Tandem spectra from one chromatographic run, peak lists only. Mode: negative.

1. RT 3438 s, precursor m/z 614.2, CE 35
mz 253.1 intensity 417; mz 384.0 intensity 999; mz 409.0 intensity 605; mz 421.4 intensity 194; mz 480.1 intensity 149; mz 496.2 intensity 129; mz 512.4 intensity 208; mz 513.3 intensity 136; mz 517.2 intensity 678; mz 546.0 intensity 448; mz 552.4 intensity 490; mz 555.2 intensity 101; mz 569.0 intensity 186; mz 570.2 intensity 435; mz 595.2 intensity 884; mz 596.0 intensity 701; mz 606.1 intensity 475; mz 607.8 intensity 280.

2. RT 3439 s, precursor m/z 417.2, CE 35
mz 139.0 intensity 111; mz 195.0 intensity 73; mz 213.2 intensity 116; mz 230.8 intensity 213; mz 241.3 intensity 91; mz 253.1 intensity 76; mz 303.0 intensity 110; mz 323.3 intensity 121; mz 329.5 intensity 113; mz 333.0 intensity 146; mz 349.1 intensity 259; mz 353.2 intensity 999; mz 353.9 intensity 112; mz 355.2 intensity 81; mz 370.1 intensity 82; mz 371.3 intensity 942; mz 373.2 intensity 641; mz 399.3 intensity 715.

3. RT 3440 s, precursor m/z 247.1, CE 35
mz 229.1 intensity 999; mz 231.2 intensity 37.

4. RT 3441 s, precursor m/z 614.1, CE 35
mz 338.2 intensity 144; mz 400.8 intensity 139; mz 435.4 intensity 58; mz 516.1 intensity 64; mz 517.4 intensity 101; mz 523.9 intensity 106; mz 542.1 intensity 224; mz 545.6 intensity 112; mz 552.2 intensity 246; mz 567.1 intensity 113; mz 568.1 intensity 190; mz 569.6 intensity 999; mz 573.8 intensity 58; mz 578.1 intensity 177; mz 595.8 intensity 360; mz 596.5 intensity 488; mz 597.3 intensity 135; mz 614.0 intensity 165.

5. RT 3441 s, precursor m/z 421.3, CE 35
mz 223.8 intensity 125; mz 271.1 intensity 268; mz 293.4 intensity 279; mz 307.3 intensity 112; mz 325.4 intensity 770; mz 339.3 intensity 435; mz 342.1 intensity 170; mz 353.1 intensity 151; mz 357.3 intensity 894; mz 365.4 intensity 131; mz 375.0 intensity 999; mz 377.5 intensity 338; mz 378.3 intensity 145; mz 384.2 intensity 245; mz 385.2 intensity 110; mz 386.3 intensity 154; mz 401.2 intensity 107; mz 403.2 intensity 338.

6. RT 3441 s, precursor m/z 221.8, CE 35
mz 125.3 intensity 44; mz 149.0 intensity 70; mz 167.7 intensity 42; mz 177.3 intensity 108; mz 203.8 intensity 999; mz 205.1 intensity 64; mz 206.7 intensity 60; mz 221.8 intensity 88.

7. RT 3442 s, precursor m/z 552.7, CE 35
mz 221.9 intensity 782; mz 267.1 intensity 116; mz 300.2 intensity 110; mz 385.2 intensity 175; mz 403.0 intensity 140; mz 406.3 intensity 103; mz 418.1 intensity 138; mz 454.9 intensity 610; mz 456.0 intensity 537; mz 457.3 intensity 152; mz 481.3 intensity 199; mz 516.3 intensity 539; mz 517.2 intensity 731; mz 534.0 intensity 167; mz 535.0 intensity 547; mz 536.3 intensity 129; mz 543.3 intensity 999; mz 552.7 intensity 137.

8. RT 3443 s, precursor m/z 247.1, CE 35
mz 229.1 intensity 999.

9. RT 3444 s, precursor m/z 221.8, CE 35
mz 110.9 intensity 43; mz 176.0 intensity 32; mz 177.3 intensity 40; mz 203.8 intensity 999; mz 205.0 intensity 142; mz 221.8 intensity 52.

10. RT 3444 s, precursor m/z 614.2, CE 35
mz 466.3 intensity 237; mz 469.1 intensity 239; mz 472.2 intensity 500; mz 482.4 intensity 432; mz 517.6 intensity 735; mz 524.0 intensity 105; mz 547.0 intensity 326; mz 551.9 intensity 583; mz 553.1 intensity 742; mz 556.3 intensity 215; mz 567.7 intensity 253; mz 571.7 intensity 421; mz 578.5 intensity 307; mz 594.4 intensity 202; mz 595.8 intensity 647; mz 596.8 intensity 632; mz 605.9 intensity 961; mz 614.5 intensity 999.

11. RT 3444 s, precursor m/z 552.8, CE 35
mz 203.7 intensity 283; mz 222.0 intensity 999; mz 340.8 intensity 180; mz 436.0 intensity 130; mz 452.9 intensity 98; mz 456.3 intensity 829; mz 457.4 intensity 820; mz 467.4 intensity 98; mz 480.1 intensity 190; mz 484.2 intensity 385; mz 491.3 intensity 73; mz 506.3 intensity 417; mz 516.1 intensity 570; mz 517.1 intensity 190; mz 531.9 intensity 148; mz 535.2 intensity 614; mz 549.1 intensity 208; mz 552.8 intensity 123.

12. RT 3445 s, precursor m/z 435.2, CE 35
mz 125.9 intensity 135; mz 202.6 intensity 145; mz 277.2 intensity 129; mz 300.2 intensity 133; mz 317.3 intensity 135; mz 320.9 intensity 310; mz 321.6 intensity 121; mz 368.1 intensity 164; mz 371.2 intensity 161; mz 380.1 intensity 224; mz 388.7 intensity 181; mz 391.0 intensity 286; mz 400.2 intensity 376; mz 412.8 intensity 265; mz 415.4 intensity 127; mz 416.9 intensity 999; mz 418.0 intensity 544; mz 420.1 intensity 138.

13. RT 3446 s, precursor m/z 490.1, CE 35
mz 407.0 intensity 66; mz 445.5 intensity 489; mz 446.4 intensity 142; mz 451.0 intensity 30; mz 454.2 intensity 465; mz 455.4 intensity 182; mz 456.3 intensity 999; mz 473.8 intensity 60; mz 474.6 intensity 36.

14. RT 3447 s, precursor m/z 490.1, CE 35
mz 443.7 intensity 35; mz 452.3 intensity 40; mz 454.2 intensity 999.

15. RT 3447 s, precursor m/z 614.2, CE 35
mz 354.0 intensity 246; mz 404.3 intensity 247; mz 454.5 intensity 340; mz 497.6 intensity 400; mz 508.9 intensity 226; mz 518.4 intensity 112; mz 522.4 intensity 226; mz 532.5 intensity 546; mz 546.2 intensity 256; mz 568.1 intensity 870; mz 569.5 intensity 195; mz 571.0 intensity 205; mz 579.1 intensity 267; mz 588.8 intensity 338; mz 594.3 intensity 153; mz 596.1 intensity 999; mz 613.8 intensity 421.

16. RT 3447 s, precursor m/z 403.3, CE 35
mz 217.0 intensity 63; mz 267.3 intensity 60; mz 285.2 intensity 68; mz 287.5 intensity 79; mz 289.2 intensity 78; mz 303.4 intensity 145; mz 307.1 intensity 288; mz 334.7 intensity 55; mz 339.4 intensity 502; mz 341.2 intensity 59; mz 357.1 intensity 999; mz 357.9 intensity 62; mz 359.1 intensity 192; mz 360.1 intensity 49; mz 367.4 intensity 160; mz 385.4 intensity 563; mz 386.2 intensity 49; mz 403.0 intensity 44.

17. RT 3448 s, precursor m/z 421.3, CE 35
mz 165.7 intensity 144; mz 235.0 intensity 112; mz 283.3 intensity 129; mz 325.2 intensity 107; mz 332.9 intensity 306; mz 341.4 intensity 435; mz 343.1 intensity 137; mz 352.8 intensity 152; mz 357.2 intensity 775; mz 375.2 intensity 999; mz 376.5 intensity 145; mz 377.3 intensity 191; mz 384.2 intensity 113; mz 385.3 intensity 221; mz 386.1 intensity 381; mz 399.0 intensity 399; mz 403.3 intensity 500; mz 404.1 intensity 119.

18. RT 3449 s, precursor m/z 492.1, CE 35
mz 407.1 intensity 135; mz 445.4 intensity 467; mz 446.4 intensity 164; mz 454.2 intensity 588; mz 455.3 intensity 301; mz 456.3 intensity 999; mz 471.4 intensity 37; mz 473.2 intensity 60; mz 474.0 intensity 31.

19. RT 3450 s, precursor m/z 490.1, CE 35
mz 443.4 intensity 76; mz 445.0 intensity 31; mz 454.2 intensity 999.

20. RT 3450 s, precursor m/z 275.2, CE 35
mz 257.2 intensity 999.

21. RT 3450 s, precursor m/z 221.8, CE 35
mz 127.1 intensity 60; mz 177.1 intensity 52; mz 203.8 intensity 999; mz 205.2 intensity 72; mz 206.4 intensity 32; mz 222.0 intensity 166.

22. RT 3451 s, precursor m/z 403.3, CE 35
mz 159.1 intensity 62; mz 173.1 intensity 135; mz 218.8 intensity 47; mz 233.0 intensity 56; mz 274.5 intensity 50; mz 289.0 intensity 94; mz 297.7 intensity 48; mz 307.3 intensity 191; mz 311.0 intensity 195; mz 312.0 intensity 63; mz 329.0 intensity 72; mz 339.4 intensity 298; mz 351.5 intensity 58; mz 357.2 intensity 999; mz 365.3 intensity 203; mz 367.5 intensity 89; mz 368.2 intensity 51; mz 385.2 intensity 859.

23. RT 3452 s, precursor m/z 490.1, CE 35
mz 443.7 intensity 47; mz 452.2 intensity 32; mz 454.3 intensity 999; mz 471.7 intensity 35.

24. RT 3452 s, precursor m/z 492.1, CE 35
mz 406.8 intensity 43; mz 445.4 intensity 361; mz 446.3 intensity 201; mz 454.3 intensity 310; mz 455.5 intensity 296; mz 456.4 intensity 999; mz 473.7 intensity 62.

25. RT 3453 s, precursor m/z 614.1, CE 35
mz 375.2 intensity 165; mz 380.5 intensity 130; mz 481.0 intensity 65; mz 496.3 intensity 235; mz 517.7 intensity 95; mz 530.1 intensity 105; mz 541.0 intensity 396; mz 542.1 intensity 73; mz 556.9 intensity 78; mz 567.7 intensity 870; mz 570.0 intensity 225; mz 578.0 intensity 99; mz 584.9 intensity 199; mz 594.0 intensity 893; mz 595.0 intensity 999; mz 596.2 intensity 545; mz 598.7 intensity 535; mz 613.9 intensity 309.

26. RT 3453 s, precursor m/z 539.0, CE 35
mz 422.0 intensity 43; mz 431.1 intensity 999; mz 443.3 intensity 39; mz 492.4 intensity 89; mz 493.4 intensity 45; mz 500.3 intensity 85; mz 520.8 intensity 202.

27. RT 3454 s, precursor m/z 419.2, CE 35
mz 289.2 intensity 41; mz 305.2 intensity 58; mz 337.5 intensity 58; mz 351.3 intensity 37; mz 355.3 intensity 259; mz 365.0 intensity 67; mz 373.3 intensity 999; mz 375.1 intensity 178; mz 376.4 intensity 87; mz 384.0 intensity 48; mz 401.1 intensity 285; mz 403.1 intensity 33.

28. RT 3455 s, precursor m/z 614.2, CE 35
mz 369.5 intensity 286; mz 428.2 intensity 95; mz 512.8 intensity 927; mz 521.3 intensity 293; mz 529.0 intensity 669; mz 530.1 intensity 85; mz 546.2 intensity 332; mz 551.3 intensity 245; mz 568.1 intensity 238; mz 570.1 intensity 139; mz 576.2 intensity 293; mz 577.9 intensity 85; mz 593.2 intensity 184; mz 595.8 intensity 999; mz 597.1 intensity 411; mz 600.9 intensity 175; mz 613.8 intensity 515.

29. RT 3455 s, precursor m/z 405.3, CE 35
mz 283.1 intensity 31; mz 309.0 intensity 56; mz 341.3 intensity 219; mz 359.2 intensity 999; mz 360.1 intensity 45; mz 361.1 intensity 47; mz 368.1 intensity 48; mz 370.2 intensity 40; mz 385.0 intensity 54; mz 387.2 intensity 116; mz 389.4 intensity 53; mz 399.1 intensity 30.

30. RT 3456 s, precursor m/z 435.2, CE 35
mz 245.0 intensity 229; mz 285.9 intensity 136; mz 299.3 intensity 120; mz 304.9 intensity 112; mz 312.9 intensity 291; mz 321.9 intensity 226; mz 338.9 intensity 162; mz 343.0 intensity 165; mz 345.0 intensity 109; mz 379.3 intensity 171; mz 389.3 intensity 999; mz 390.7 intensity 145; mz 395.7 intensity 124; mz 399.1 intensity 112; mz 400.2 intensity 424; mz 402.0 intensity 299; mz 417.0 intensity 105; mz 426.7 intensity 372.

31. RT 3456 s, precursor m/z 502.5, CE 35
mz 177.7 intensity 144; mz 277.4 intensity 106; mz 371.2 intensity 228; mz 385.9 intensity 233; mz 389.4 intensity 56; mz 407.1 intensity 301; mz 439.1 intensity 121; mz 456.2 intensity 892; mz 457.2 intensity 262; mz 457.9 intensity 72; mz 459.1 intensity 742; mz 464.5 intensity 229; mz 466.4 intensity 414; mz 467.4 intensity 406; mz 470.1 intensity 109; mz 484.3 intensity 999; mz 485.1 intensity 89; mz 492.8 intensity 343.

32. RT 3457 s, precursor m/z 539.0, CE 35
mz 209.0 intensity 31; mz 407.3 intensity 115; mz 431.1 intensity 999; mz 443.1 intensity 60; mz 456.4 intensity 46; mz 492.8 intensity 110; mz 533.9 intensity 35.

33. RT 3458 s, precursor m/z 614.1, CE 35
mz 275.2 intensity 57; mz 287.4 intensity 154; mz 354.2 intensity 153; mz 447.5 intensity 71; mz 497.7 intensity 37; mz 518.0 intensity 420; mz 526.5 intensity 51; mz 545.7 intensity 287; mz 551.0 intensity 76; mz 564.4 intensity 116; mz 565.5 intensity 242; mz 567.8 intensity 307; mz 571.1 intensity 51; mz 575.6 intensity 99; mz 578.0 intensity 380; mz 586.3 intensity 196; mz 590.3 intensity 415; mz 595.8 intensity 999.

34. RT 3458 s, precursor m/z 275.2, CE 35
mz 231.1 intensity 36; mz 257.2 intensity 999.

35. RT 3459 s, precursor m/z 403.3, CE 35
mz 233.3 intensity 80; mz 249.9 intensity 50; mz 303.2 intensity 86; mz 307.0 intensity 57; mz 310.9 intensity 100; mz 323.0 intensity 121; mz 333.9 intensity 52; mz 339.3 intensity 256; mz 341.5 intensity 60; mz 357.2 intensity 999; mz 358.0 intensity 73; mz 359.6 intensity 106; mz 367.4 intensity 123; mz 375.0 intensity 68; mz 379.9 intensity 179; mz 385.1 intensity 444; mz 385.8 intensity 72; mz 393.0 intensity 107.

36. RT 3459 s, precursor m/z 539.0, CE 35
mz 168.9 intensity 43; mz 281.2 intensity 41; mz 407.2 intensity 48; mz 431.0 intensity 999; mz 463.2 intensity 31; mz 475.0 intensity 38; mz 477.5 intensity 51; mz 492.8 intensity 102; mz 495.0 intensity 36; mz 499.8 intensity 39; mz 502.6 intensity 77; mz 520.3 intensity 180; mz 521.1 intensity 103; mz 530.1 intensity 62.

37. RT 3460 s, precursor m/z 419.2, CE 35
mz 355.3 intensity 518; mz 359.5 intensity 33; mz 373.2 intensity 999; mz 383.2 intensity 38; mz 384.0 intensity 90; mz 401.1 intensity 231; mz 419.0 intensity 39.

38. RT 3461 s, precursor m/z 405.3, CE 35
mz 281.0 intensity 34; mz 341.4 intensity 246; mz 359.2 intensity 999; mz 361.1 intensity 33; mz 369.1 intensity 48; mz 383.9 intensity 35; mz 387.4 intensity 139.

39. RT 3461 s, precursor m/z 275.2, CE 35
mz 257.2 intensity 999.

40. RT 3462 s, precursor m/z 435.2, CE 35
mz 243.1 intensity 87; mz 249.6 intensity 95; mz 253.4 intensity 136; mz 309.2 intensity 141; mz 321.0 intensity 85; mz 335.3 intensity 162; mz 338.8 intensity 71; mz 345.0 intensity 97; mz 345.9 intensity 81; mz 353.2 intensity 277; mz 389.1 intensity 631; mz 389.8 intensity 134; mz 391.3 intensity 179; mz 392.1 intensity 120; mz 399.4 intensity 184; mz 400.3 intensity 999; mz 416.8 intensity 817; mz 418.0 intensity 112.

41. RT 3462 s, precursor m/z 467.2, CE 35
mz 317.4 intensity 90; mz 371.1 intensity 201; mz 384.1 intensity 92; mz 398.6 intensity 160; mz 403.0 intensity 95; mz 409.0 intensity 176; mz 412.2 intensity 386; mz 420.7 intensity 999; mz 421.5 intensity 117; mz 422.6 intensity 167; mz 429.4 intensity 103; mz 431.3 intensity 452; mz 444.4 intensity 299; mz 447.4 intensity 325; mz 449.1 intensity 590; mz 449.8 intensity 472; mz 458.4 intensity 300; mz 459.6 intensity 119.

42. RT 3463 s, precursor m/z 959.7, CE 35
mz 695.3 intensity 368; mz 913.0 intensity 527; mz 918.9 intensity 643; mz 922.9 intensity 465; mz 925.8 intensity 690; mz 940.9 intensity 999; mz 960.1 intensity 320.

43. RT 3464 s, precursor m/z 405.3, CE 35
mz 248.3 intensity 32; mz 291.0 intensity 35; mz 325.3 intensity 40; mz 341.4 intensity 234; mz 359.4 intensity 999; mz 361.2 intensity 46; mz 369.1 intensity 60; mz 369.9 intensity 54; mz 386.9 intensity 50; mz 388.0 intensity 60.

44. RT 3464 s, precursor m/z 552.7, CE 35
mz 203.8 intensity 139; mz 221.9 intensity 563; mz 293.2 intensity 100; mz 298.1 intensity 133; mz 376.2 intensity 220; mz 456.3 intensity 999; mz 464.5 intensity 126; mz 504.4 intensity 320; mz 506.2 intensity 424; mz 507.3 intensity 669; mz 509.6 intensity 193; mz 514.4 intensity 344; mz 516.2 intensity 677; mz 527.0 intensity 100; mz 533.9 intensity 122; mz 535.0 intensity 662; mz 543.4 intensity 142; mz 553.0 intensity 118.

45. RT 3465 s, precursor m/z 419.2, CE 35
mz 165.0 intensity 41; mz 194.9 intensity 68; mz 219.2 intensity 38; mz 221.1 intensity 42; mz 269.2 intensity 90; mz 337.4 intensity 64; mz 355.3 intensity 606; mz 365.4 intensity 43; mz 373.3 intensity 999; mz 375.3 intensity 195; mz 376.1 intensity 76; mz 381.7 intensity 53; mz 383.3 intensity 175; mz 384.2 intensity 224; mz 399.5 intensity 167; mz 401.2 intensity 228; mz 409.6 intensity 80; mz 410.9 intensity 71.

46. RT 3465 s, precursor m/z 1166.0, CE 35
mz 906.5 intensity 136; mz 1006.0 intensity 999; mz 1105.6 intensity 55; mz 1126.3 intensity 153.

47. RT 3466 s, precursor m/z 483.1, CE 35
mz 369.1 intensity 218; mz 398.3 intensity 307; mz 401.0 intensity 313; mz 403.0 intensity 147; mz 409.2 intensity 208; mz 420.4 intensity 200; mz 421.7 intensity 230; mz 424.3 intensity 151; mz 436.2 intensity 539; mz 437.0 intensity 999; mz 439.3 intensity 161; mz 446.6 intensity 294; mz 448.3 intensity 134; mz 464.4 intensity 197; mz 465.3 intensity 589; mz 466.0 intensity 407; mz 469.3 intensity 251; mz 483.1 intensity 404.

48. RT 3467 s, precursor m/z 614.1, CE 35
mz 359.3 intensity 663; mz 511.3 intensity 305; mz 518.0 intensity 136; mz 529.2 intensity 394; mz 530.7 intensity 345; mz 542.2 intensity 453; mz 551.0 intensity 761; mz 551.8 intensity 208; mz 560.8 intensity 831; mz 567.8 intensity 858; mz 569.6 intensity 136; mz 570.3 intensity 108; mz 577.4 intensity 144; mz 578.1 intensity 309; mz 583.0 intensity 623; mz 594.9 intensity 999; mz 595.7 intensity 563; mz 596.4 intensity 317.

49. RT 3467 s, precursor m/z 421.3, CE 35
mz 265.1 intensity 173; mz 273.3 intensity 140; mz 303.7 intensity 77; mz 307.2 intensity 94; mz 325.5 intensity 56; mz 335.6 intensity 45; mz 339.4 intensity 80; mz 347.6 intensity 50; mz 353.0 intensity 214; mz 357.4 intensity 999; mz 358.3 intensity 55; mz 375.1 intensity 628; mz 377.0 intensity 343; mz 384.1 intensity 62; mz 385.1 intensity 102; mz 386.0 intensity 317; mz 403.0 intensity 376; mz 404.1 intensity 79.

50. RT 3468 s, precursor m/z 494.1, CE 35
mz 202.9 intensity 50; mz 396.6 intensity 61; mz 406.1 intensity 41; mz 420.9 intensity 51; mz 431.8 intensity 51; mz 435.2 intensity 72; mz 440.3 intensity 40; mz 447.7 intensity 252; mz 448.5 intensity 34; mz 449.9 intensity 57; mz 455.3 intensity 292; mz 456.2 intensity 715; mz 457.1 intensity 639; mz 458.3 intensity 999; mz 475.9 intensity 224; mz 484.7 intensity 188.

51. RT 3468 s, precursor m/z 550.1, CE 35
mz 201.8 intensity 138; mz 217.7 intensity 111; mz 219.9 intensity 733; mz 424.3 intensity 76; mz 454.3 intensity 999; mz 462.4 intensity 56; mz 476.6 intensity 72; mz 496.4 intensity 82; mz 503.4 intensity 312; mz 504.3 intensity 127; mz 506.3 intensity 210; mz 512.0 intensity 43; mz 514.2 intensity 371; mz 530.2 intensity 51; mz 531.6 intensity 208; mz 532.5 intensity 431; mz 533.1 intensity 41; mz 535.1 intensity 139.

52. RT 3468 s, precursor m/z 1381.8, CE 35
mz 1249.9 intensity 749; mz 1362.5 intensity 999.

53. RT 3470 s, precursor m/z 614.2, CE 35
mz 403.4 intensity 301; mz 424.2 intensity 143; mz 441.2 intensity 110; mz 513.0 intensity 191; mz 515.4 intensity 615; mz 553.6 intensity 109; mz 555.1 intensity 106; mz 559.0 intensity 105; mz 568.0 intensity 887; mz 569.1 intensity 214; mz 570.3 intensity 102; mz 576.3 intensity 103; mz 586.8 intensity 99; mz 595.6 intensity 999; mz 596.4 intensity 280; mz 604.4 intensity 218; mz 605.9 intensity 232; mz 614.4 intensity 175.

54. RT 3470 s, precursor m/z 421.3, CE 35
mz 233.2 intensity 89; mz 247.9 intensity 51; mz 291.1 intensity 105; mz 301.1 intensity 43; mz 305.3 intensity 45; mz 339.3 intensity 188; mz 350.2 intensity 50; mz 357.4 intensity 257; mz 358.2 intensity 96; mz 373.2 intensity 136; mz 374.6 intensity 268; mz 375.4 intensity 999; mz 377.8 intensity 134; mz 385.2 intensity 170; mz 386.2 intensity 224; mz 403.1 intensity 385; mz 404.2 intensity 98; mz 406.0 intensity 111.

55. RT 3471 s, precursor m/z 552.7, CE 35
mz 203.8 intensity 118; mz 221.9 intensity 728; mz 287.9 intensity 70; mz 419.1 intensity 115; mz 438.9 intensity 118; mz 456.4 intensity 999; mz 457.2 intensity 174; mz 492.3 intensity 67; mz 506.1 intensity 218; mz 507.0 intensity 111; mz 507.9 intensity 301; mz 509.6 intensity 137; mz 510.3 intensity 110; mz 514.3 intensity 266; mz 515.4 intensity 196; mz 517.3 intensity 122; mz 543.0 intensity 107; mz 544.0 intensity 229.

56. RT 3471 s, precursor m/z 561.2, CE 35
mz 233.1 intensity 46; mz 309.0 intensity 317; mz 371.1 intensity 129; mz 389.7 intensity 207; mz 433.9 intensity 193; mz 443.4 intensity 89; mz 447.4 intensity 265; mz 465.2 intensity 232; mz 474.9 intensity 442; mz 477.4 intensity 98; mz 479.1 intensity 193; mz 488.4 intensity 124; mz 505.0 intensity 165; mz 515.1 intensity 999; mz 517.3 intensity 760; mz 541.3 intensity 243; mz 543.0 intensity 505; mz 544.3 intensity 243.

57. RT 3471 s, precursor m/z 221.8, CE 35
mz 192.9 intensity 73; mz 203.9 intensity 999; mz 205.0 intensity 177; mz 221.9 intensity 34.

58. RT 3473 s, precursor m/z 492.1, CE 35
mz 406.9 intensity 58; mz 430.2 intensity 43; mz 445.4 intensity 223; mz 446.2 intensity 107; mz 454.2 intensity 515; mz 455.4 intensity 415; mz 456.3 intensity 999; mz 473.8 intensity 69.

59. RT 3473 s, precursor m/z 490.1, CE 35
mz 444.0 intensity 109; mz 446.1 intensity 37; mz 454.3 intensity 999.

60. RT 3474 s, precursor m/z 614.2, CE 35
mz 397.2 intensity 332; mz 422.1 intensity 127; mz 454.9 intensity 97; mz 462.2 intensity 128; mz 500.4 intensity 83; mz 518.2 intensity 294; mz 525.9 intensity 41; mz 542.1 intensity 192; mz 544.0 intensity 114; mz 567.9 intensity 177; mz 570.2 intensity 279; mz 571.0 intensity 321; mz 582.9 intensity 437; mz 596.0 intensity 999; mz 596.9 intensity 296; mz 599.5 intensity 128; mz 605.0 intensity 528; mz 613.9 intensity 145.

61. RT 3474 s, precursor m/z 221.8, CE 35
mz 177.1 intensity 69; mz 201.1 intensity 41; mz 203.8 intensity 999; mz 205.1 intensity 71; mz 221.9 intensity 95.

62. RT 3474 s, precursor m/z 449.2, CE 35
mz 297.1 intensity 101; mz 301.2 intensity 145; mz 349.4 intensity 205; mz 364.8 intensity 70; mz 377.0 intensity 90; mz 385.1 intensity 327; mz 386.1 intensity 172; mz 387.4 intensity 167; mz 391.5 intensity 103; mz 402.9 intensity 999; mz 404.1 intensity 430; mz 405.0 intensity 105; mz 411.2 intensity 175; mz 412.4 intensity 115; mz 413.1 intensity 378; mz 414.1 intensity 227; mz 430.9 intensity 562; mz 440.9 intensity 137.

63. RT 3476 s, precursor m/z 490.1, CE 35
mz 443.8 intensity 79; mz 454.2 intensity 999; mz 472.1 intensity 61.

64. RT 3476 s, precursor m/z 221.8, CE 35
mz 119.2 intensity 31; mz 155.1 intensity 34; mz 177.1 intensity 68; mz 203.9 intensity 999; mz 205.1 intensity 69.

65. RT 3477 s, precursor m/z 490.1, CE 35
mz 396.0 intensity 83; mz 423.9 intensity 45; mz 445.3 intensity 211; mz 446.3 intensity 51; mz 454.2 intensity 559; mz 455.2 intensity 409; mz 456.3 intensity 999; mz 473.9 intensity 32.

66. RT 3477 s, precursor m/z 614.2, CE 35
mz 274.1 intensity 266; mz 311.1 intensity 101; mz 502.3 intensity 195; mz 517.0 intensity 225; mz 525.0 intensity 164; mz 530.0 intensity 116; mz 533.0 intensity 198; mz 539.8 intensity 164; mz 540.9 intensity 112; mz 554.9 intensity 120; mz 568.5 intensity 135; mz 570.2 intensity 160; mz 578.0 intensity 188; mz 595.8 intensity 999; mz 599.3 intensity 131; mz 605.6 intensity 170; mz 611.4 intensity 274; mz 613.9 intensity 237.

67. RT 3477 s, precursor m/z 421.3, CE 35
mz 200.7 intensity 93; mz 217.1 intensity 82; mz 268.9 intensity 80; mz 285.1 intensity 98; mz 305.1 intensity 153; mz 306.9 intensity 94; mz 325.2 intensity 691; mz 336.3 intensity 129; mz 339.1 intensity 150; mz 357.3 intensity 999; mz 375.3 intensity 810; mz 384.2 intensity 211; mz 385.3 intensity 666; mz 386.3 intensity 476; mz 391.3 intensity 166; mz 402.4 intensity 180; mz 403.3 intensity 208; mz 404.0 intensity 310.

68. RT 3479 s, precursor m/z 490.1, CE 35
mz 407.0 intensity 77; mz 445.5 intensity 250; mz 446.3 intensity 73; mz 454.2 intensity 417; mz 455.2 intensity 181; mz 456.3 intensity 999; mz 474.0 intensity 38.

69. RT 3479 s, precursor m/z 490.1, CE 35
mz 444.1 intensity 30; mz 452.3 intensity 32; mz 454.2 intensity 999; mz 472.0 intensity 39.

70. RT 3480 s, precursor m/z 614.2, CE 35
mz 443.1 intensity 169; mz 457.2 intensity 155; mz 465.1 intensity 124; mz 474.4 intensity 317; mz 502.3 intensity 234; mz 530.1 intensity 258; mz 534.3 intensity 110; mz 542.4 intensity 440; mz 568.1 intensity 352; mz 570.5 intensity 142; mz 572.9 intensity 322; mz 576.4 intensity 110; mz 578.0 intensity 190; mz 582.5 intensity 894; mz 596.0 intensity 999; mz 599.1 intensity 104; mz 605.0 intensity 582.

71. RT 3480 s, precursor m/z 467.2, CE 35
mz 321.1 intensity 62; mz 350.2 intensity 89; mz 378.3 intensity 112; mz 382.2 intensity 96; mz 395.6 intensity 188; mz 398.9 intensity 167; mz 407.2 intensity 117; mz 419.4 intensity 93; mz 420.8 intensity 999; mz 421.7 intensity 96; mz 423.0 intensity 230; mz 423.7 intensity 135; mz 429.3 intensity 217; mz 431.4 intensity 67; mz 444.9 intensity 109; mz 449.0 intensity 316; mz 449.9 intensity 109; mz 466.9 intensity 152.

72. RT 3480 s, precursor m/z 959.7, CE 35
mz 784.3 intensity 176; mz 803.5 intensity 80; mz 915.2 intensity 305; mz 916.8 intensity 457; mz 940.4 intensity 185; mz 950.1 intensity 999.

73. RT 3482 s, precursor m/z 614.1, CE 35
mz 279.1 intensity 146; mz 400.1 intensity 191; mz 407.3 intensity 82; mz 415.3 intensity 112; mz 423.5 intensity 919; mz 524.2 intensity 143; mz 529.1 intensity 82; mz 545.8 intensity 96; mz 556.0 intensity 173; mz 567.1 intensity 312; mz 567.9 intensity 708; mz 570.1 intensity 113; mz 578.1 intensity 548; mz 585.4 intensity 91; mz 593.5 intensity 161; mz 595.9 intensity 339; mz 598.7 intensity 278; mz 604.9 intensity 999.

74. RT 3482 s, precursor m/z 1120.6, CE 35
mz 1031.2 intensity 605; mz 1058.6 intensity 689; mz 1063.9 intensity 600; mz 1074.3 intensity 999.

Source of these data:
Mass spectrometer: LTQ-FT (Thermo Fisher Scientific)
Sample: a blank or control run
Study: LC-MS analysis of parsley
